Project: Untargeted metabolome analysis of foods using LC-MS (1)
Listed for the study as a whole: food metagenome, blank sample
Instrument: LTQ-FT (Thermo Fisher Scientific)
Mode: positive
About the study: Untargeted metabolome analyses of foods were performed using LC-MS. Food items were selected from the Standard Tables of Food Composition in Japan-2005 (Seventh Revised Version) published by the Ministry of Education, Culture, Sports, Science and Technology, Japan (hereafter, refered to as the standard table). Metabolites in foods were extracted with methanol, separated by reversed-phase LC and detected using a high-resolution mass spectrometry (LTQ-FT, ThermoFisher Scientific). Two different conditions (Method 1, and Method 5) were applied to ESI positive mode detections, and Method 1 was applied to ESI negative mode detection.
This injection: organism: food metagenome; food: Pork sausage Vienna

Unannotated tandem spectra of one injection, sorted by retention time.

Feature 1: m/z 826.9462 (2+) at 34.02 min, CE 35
[m/z:367.321 y:6; m/z:464.263 y:6; m/z:550.363 y:55; m/z:551.405 y:11; m/z:561.324 y:11; m/z:595.488 y:5; m/z:644.029 y:4; m/z:658.457 y:9; m/z:692.619 y:26; m/z:741.297 y:7; m/z:742.908 y:11; m/z:743.558 y:12; m/z:755.470 y:11; m/z:760.498 y:6; m/z:769.712 y:36; m/z:791.790 y:21; m/z:898.601 y:20; m/z:899.577 y:6; m/z:995.615 y:13; m/z:996.581 y:5; m/z:1092.773 y:10; m/z:1103.601 y:100; m/z:1104.661 y:40; m/z:1189.715 y:11; m/z:1190.740 y:4; m/z:1286.622 y:10; m/z:1287.887 y:4; m/z:1484.928 y:4]

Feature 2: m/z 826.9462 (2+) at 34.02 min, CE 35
[m/z:367.384 y:11; m/z:464.395 y:12; m/z:508.177 y:6; m/z:522.361 y:6; m/z:532.383 y:6; m/z:550.395 y:79; m/z:551.383 y:15; m/z:561.405 y:12; m/z:562.441 y:11; m/z:644.778 y:5; m/z:658.563 y:12; m/z:692.733 y:33; m/z:693.516 y:8; m/z:721.340 y:5; m/z:743.097 y:27; m/z:755.383 y:13; m/z:756.500 y:6; m/z:761.059 y:8; m/z:769.651 y:44; m/z:791.656 y:19; m/z:818.074 y:6; m/z:898.544 y:18; m/z:899.571 y:13; m/z:995.684 y:13; m/z:996.697 y:8; m/z:1092.775 y:14; m/z:1093.813 y:8; m/z:1103.659 y:100; m/z:1104.565 y:79; m/z:1105.755 y:21; m/z:1189.699 y:10; m/z:1190.805 y:8; m/z:1286.722 y:13; m/z:1287.642 y:11; m/z:1484.783 y:8; m/z:1485.953 y:8]

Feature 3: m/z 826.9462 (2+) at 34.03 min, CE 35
[m/z:367.272 y:8; m/z:464.378 y:5; m/z:550.399 y:84; m/z:551.551 y:17; m/z:561.349 y:12; m/z:595.636 y:4; m/z:644.160 y:7; m/z:658.460 y:12; m/z:673.019 y:4; m/z:692.788 y:32; m/z:693.708 y:4; m/z:742.948 y:12; m/z:743.570 y:21; m/z:755.469 y:10; m/z:756.497 y:7; m/z:769.414 y:14; m/z:770.097 y:25; m/z:791.672 y:8; m/z:818.266 y:5; m/z:898.563 y:24; m/z:899.550 y:9; m/z:995.630 y:12; m/z:996.744 y:6; m/z:1092.710 y:7; m/z:1093.670 y:8; m/z:1103.629 y:100; m/z:1104.614 y:65; m/z:1105.581 y:14; m/z:1189.766 y:8; m/z:1190.784 y:4; m/z:1286.804 y:10; m/z:1287.797 y:8; m/z:1485.901 y:5; m/z:1486.959 y:5]

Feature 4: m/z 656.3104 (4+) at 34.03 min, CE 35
[m/z:680.445 y:4; m/z:794.492 y:100; m/z:1884.190 y:11; m/z:1914.892 y:20; m/z:1931.183 y:12]

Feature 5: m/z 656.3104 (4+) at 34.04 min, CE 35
[m/z:575.573 y:8; m/z:794.019 y:10; m/z:794.777 y:100]

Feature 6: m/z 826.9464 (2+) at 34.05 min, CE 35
[m/z:367.260 y:7; m/z:464.385 y:6; m/z:550.401 y:74; m/z:551.543 y:7; m/z:561.421 y:12; m/z:643.950 y:6; m/z:644.580 y:6; m/z:658.446 y:8; m/z:692.644 y:27; m/z:741.377 y:10; m/z:742.860 y:12; m/z:743.483 y:8; m/z:755.480 y:15; m/z:760.545 y:5; m/z:769.491 y:22; m/z:770.105 y:21; m/z:791.511 y:10; m/z:792.325 y:5; m/z:898.631 y:24; m/z:899.549 y:8; m/z:995.658 y:12; m/z:996.583 y:5; m/z:1092.731 y:9; m/z:1103.620 y:100; m/z:1104.595 y:41; m/z:1189.723 y:11; m/z:1190.644 y:6; m/z:1286.717 y:12; m/z:1287.825 y:8; m/z:1484.838 y:8]

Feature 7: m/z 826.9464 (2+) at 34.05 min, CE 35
[m/z:367.142 y:12; m/z:464.141 y:12; m/z:550.419 y:62; m/z:551.462 y:25; m/z:561.469 y:13; m/z:562.494 y:4; m/z:616.528 y:5; m/z:644.538 y:10; m/z:658.466 y:10; m/z:673.270 y:5; m/z:684.750 y:5; m/z:692.584 y:41; m/z:727.487 y:7; m/z:742.926 y:19; m/z:744.021 y:7; m/z:755.397 y:17; m/z:761.345 y:7; m/z:769.836 y:27; m/z:791.610 y:7; m/z:811.729 y:10; m/z:898.497 y:24; m/z:930.906 y:6; m/z:995.817 y:18; m/z:996.560 y:8; m/z:1026.998 y:6; m/z:1103.630 y:100; m/z:1104.622 y:73; m/z:1105.778 y:8; m/z:1190.539 y:5; m/z:1260.559 y:6; m/z:1387.455 y:4; m/z:1485.046 y:7]

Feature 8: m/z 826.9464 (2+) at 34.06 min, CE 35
[m/z:367.341 y:7; m/z:437.378 y:4; m/z:464.375 y:7; m/z:550.353 y:72; m/z:551.380 y:20; m/z:552.268 y:5; m/z:561.398 y:18; m/z:562.549 y:4; m/z:596.129 y:4; m/z:644.132 y:7; m/z:658.422 y:10; m/z:692.733 y:33; m/z:741.291 y:8; m/z:743.238 y:21; m/z:755.468 y:10; m/z:756.447 y:5; m/z:769.738 y:43; m/z:770.618 y:7; m/z:791.775 y:8; m/z:792.576 y:6; m/z:898.619 y:19; m/z:899.633 y:11; m/z:995.655 y:15; m/z:996.698 y:10; m/z:1092.629 y:13; m/z:1093.696 y:5; m/z:1103.661 y:100; m/z:1104.636 y:54; m/z:1105.616 y:19; m/z:1106.650 y:4; m/z:1189.849 y:12; m/z:1190.882 y:7; m/z:1286.711 y:6; m/z:1287.800 y:7; m/z:1484.958 y:6; m/z:1485.865 y:5]

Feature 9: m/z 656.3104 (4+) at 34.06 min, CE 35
[m/z:575.877 y:5; m/z:680.797 y:5; m/z:794.518 y:100; m/z:1918.763 y:13; m/z:1936.273 y:4; m/z:1968.745 y:41; m/z:1993.379 y:4]

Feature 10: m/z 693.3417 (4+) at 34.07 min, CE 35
[m/z:310.244 y:10; m/z:409.310 y:11; m/z:572.815 y:12; m/z:581.875 y:12; m/z:618.172 y:12; m/z:627.973 y:15; m/z:632.468 y:7; m/z:650.444 y:14; m/z:661.644 y:9; m/z:663.985 y:15; m/z:677.859 y:8; m/z:720.017 y:8; m/z:739.463 y:14; m/z:745.384 y:31; m/z:788.343 y:49; m/z:792.606 y:16; m/z:804.999 y:86; m/z:807.207 y:19; m/z:814.939 y:12; m/z:823.208 y:14; m/z:866.763 y:13; m/z:872.548 y:16; m/z:888.734 y:13; m/z:917.966 y:8; m/z:1061.482 y:9; m/z:1850.236 y:42; m/z:1939.173 y:42; m/z:1940.311 y:39; m/z:1962.499 y:10; m/z:1974.625 y:15; m/z:1978.606 y:13; m/z:1979.236 y:13; m/z:1982.379 y:17; m/z:1983.849 y:9; m/z:1991.253 y:16; m/z:1993.957 y:100]

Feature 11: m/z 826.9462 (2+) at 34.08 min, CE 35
[m/z:367.313 y:5; m/z:464.345 y:7; m/z:550.397 y:66; m/z:551.389 y:14; m/z:561.284 y:14; m/z:643.983 y:8; m/z:644.788 y:6; m/z:658.329 y:10; m/z:692.448 y:26; m/z:693.082 y:15; m/z:741.414 y:8; m/z:742.951 y:11; m/z:743.653 y:11; m/z:755.642 y:11; m/z:769.733 y:47; m/z:791.764 y:19; m/z:898.680 y:19; m/z:899.517 y:4; m/z:995.636 y:10; m/z:996.748 y:5; m/z:1092.656 y:9; m/z:1093.627 y:9; m/z:1103.686 y:100; m/z:1104.672 y:70; m/z:1105.502 y:7; m/z:1189.591 y:6; m/z:1190.819 y:7; m/z:1286.845 y:12; m/z:1287.922 y:6; m/z:1484.801 y:6]

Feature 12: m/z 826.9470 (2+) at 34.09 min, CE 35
[m/z:367.337 y:7; m/z:464.253 y:6; m/z:550.383 y:65; m/z:551.429 y:10; m/z:561.373 y:13; m/z:595.337 y:5; m/z:643.987 y:9; m/z:658.411 y:8; m/z:672.818 y:5; m/z:692.687 y:27; m/z:741.235 y:7; m/z:743.006 y:17; m/z:743.677 y:5; m/z:755.432 y:11; m/z:769.531 y:29; m/z:770.138 y:14; m/z:791.812 y:14; m/z:898.584 y:25; m/z:899.558 y:6; m/z:995.603 y:16; m/z:996.754 y:7; m/z:1092.643 y:10; m/z:1103.620 y:100; m/z:1104.675 y:48; m/z:1189.657 y:13; m/z:1286.769 y:8; m/z:1287.783 y:6; m/z:1484.862 y:5; m/z:1485.866 y:4]
